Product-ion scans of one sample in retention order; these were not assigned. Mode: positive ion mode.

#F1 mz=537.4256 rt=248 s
59.0626 | 0.15; 282.0565 | 0.02; 337.2069 | 0.02; 417.2827 | 0.03; 433.3000 | 0.01; 450.2652 | 0.01; 477.3138 | 0.03; 477.3438 | 0.03; 519.4037 | 0.01; 537.4229 | 1.00

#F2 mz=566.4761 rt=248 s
88.0765 | 0.02; 88.1130 | 0.18; 147.1178 | 0.02; 243.2155 | 0.02; 369.3519 | 0.82; 419.3546 | 0.03; 461.3619 | 0.03; 479.3738 | 0.17; 548.3760 | 0.07; 566.4677 | 1.00

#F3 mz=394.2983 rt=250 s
149.0212 | 0.12; 150.0264 | 0.15; 151.0289 | 0.15; 152.0280 | 0.06; 195.1231 | 0.07; 281.1738 | 0.07; 282.1659 | 0.05; 311.1619 | 0.05; 377.3264 | 0.06; 394.3009 | 1.00

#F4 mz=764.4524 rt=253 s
133.0644 | 0.03; 237.1614 | 0.03; 411.1777 | 0.03; 531.2706 | 0.04; 545.2474 | 0.04; 616.1764 | 0.20; 617.1762 | 1.00; 665.3445 | 0.15; 704.2819 | 0.04; 764.4491 | 0.63

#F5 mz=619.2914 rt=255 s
117.0108 | 0.02; 361.1643 | 0.01; 473.2674 | 0.01; 501.1549 | 0.01; 533.2206 | 0.02; 560.1559 | 0.03; 560.1808 | 0.02; 563.2371 | 0.04; 589.2826 | 0.12; 619.2934 | 1.00

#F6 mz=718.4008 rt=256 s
100.1112 | 0.14; 184.0764 | 0.16; 256.2979 | 0.08; 614.1805 | 0.08; 616.1768 | 0.49; 617.1818 | 0.51; 617.1998 | 0.08; 618.1673 | 0.14; 619.1821 | 0.23; 718.3959 | 1.00

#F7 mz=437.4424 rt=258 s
88.1134 | 0.28; 149.0238 | 0.67; 150.0264 | 0.30; 167.0328 | 0.11; 168.0374 | 0.09; 280.1636 | 0.11; 350.3414 | 0.36; 391.2839 | 0.18; 392.2875 | 1.00; 437.4478 | 0.22

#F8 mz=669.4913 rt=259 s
59.0650 | 0.01; 271.3155 | 0.02; 279.0939 | 0.02; 363.1658 | 0.01; 446.4390 | 0.01; 486.4281 | 0.15; 610.4189 | 0.21; 616.1571 | 0.02; 616.1824 | 0.02; 669.4895 | 1.00

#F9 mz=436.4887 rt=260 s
71.0876 | 0.03; 113.1333 | 0.03; 149.0233 | 0.72; 167.0337 | 0.13; 242.2844 | 0.01; 261.1486 | 0.05; 279.1592 | 0.13; 391.2840 | 0.78; 419.3135 | 0.02; 436.4862 | 1.00

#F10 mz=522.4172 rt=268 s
88.0768 | 0.20; 88.1133 | 1.00; 132.1393 | 0.16; 153.0551 | 0.04; 309.2063 | 0.05; 323.2210 | 0.05; 337.2380 | 0.04; 365.2669 | 0.06; 417.3346 | 0.04; 435.3460 | 0.96

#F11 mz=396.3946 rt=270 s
59.0633 | 1.00; 100.1184 | 0.05; 102.1246 | 0.06; 109.1000 | 0.05; 155.0844 | 0.04; 253.1098 | 0.04; 351.3389 | 0.13; 361.3463 | 0.06; 379.2955 | 0.15; 379.3477 | 0.18

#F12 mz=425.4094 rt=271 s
88.0770 | 0.78; 88.1133 | 1.00; 102.1276 | 0.11; 239.1338 | 0.07; 277.0236 | 0.07; 309.2548 | 0.08; 326.2840 | 0.22; 408.3459 | 0.12; 408.3741 | 0.14; 425.4094 | 0.48

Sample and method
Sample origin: Homo sapiens
Study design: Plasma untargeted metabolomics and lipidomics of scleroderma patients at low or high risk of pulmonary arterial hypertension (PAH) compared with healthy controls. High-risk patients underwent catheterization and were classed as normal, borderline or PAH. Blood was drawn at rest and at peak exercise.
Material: plasma
Treatment: peak exercise
Clinical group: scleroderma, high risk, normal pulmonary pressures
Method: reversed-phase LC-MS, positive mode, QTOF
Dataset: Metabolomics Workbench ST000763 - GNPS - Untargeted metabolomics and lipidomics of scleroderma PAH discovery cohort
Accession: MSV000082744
